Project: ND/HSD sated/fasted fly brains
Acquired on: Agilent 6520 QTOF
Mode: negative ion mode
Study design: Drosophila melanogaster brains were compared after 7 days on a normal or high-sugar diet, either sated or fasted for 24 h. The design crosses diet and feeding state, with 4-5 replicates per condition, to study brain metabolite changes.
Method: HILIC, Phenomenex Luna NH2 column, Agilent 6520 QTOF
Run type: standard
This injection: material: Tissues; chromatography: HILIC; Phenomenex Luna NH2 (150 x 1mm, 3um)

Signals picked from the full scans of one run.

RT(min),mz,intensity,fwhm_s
20.97,416.959,6.4e2,16
20.97,520.847,5.4e2,6
20.97,435.079,5.1e2,11
20.99,353.861,7.4e2,9
21.00,477.837,8.7e2,47
21.00,181.014,6.4e2,9
21.02,577.824,6.5e2,11
21.04,455.832,7.7e2,18
21.05,176.928,1.1e3,21
21.09,196.903,8.5e2,11
21.10,996.009,1.1e3,37
21.10,499.837,6.1e2,24
21.10,152.934,5.5e2,20
21.12,254.960,6.0e2,11
21.14,288.907,1.2e3,11
21.14,399.866,5.7e2,9
21.15,165.135,1.2e3,11
21.15,353.858,8.3e2,56
21.15,339.897,6.0e2,9
21.15,155.058,5.8e2,6
21.15,416.955,5.5e2,7
21.17,413.869,5.9e2,10
21.17,287.913,5.6e2,10
21.19,186.982,8.4e2,16
21.19,550.766,6.4e2,57
21.20,354.853,9.4e2,32
21.20,455.838,7.1e2,17
21.22,612.786,7.5e2,37
21.22,380.908,7.1e2,9
21.27,457.832,1.2e3,26
21.27,196.905,1.0e3,9
21.29,283.265,6.3e2,41
21.29,291.089,5.9e2,7
21.30,270.929,6.1e2,6
21.32,372.863,1.1e3,69
21.32,399.863,5.8e2,66
21.32,639.778,5.6e2,19
21.34,432.834,6.5e2,23
21.34,672.752,5.8e2,27
21.35,311.904,1.1e3,49
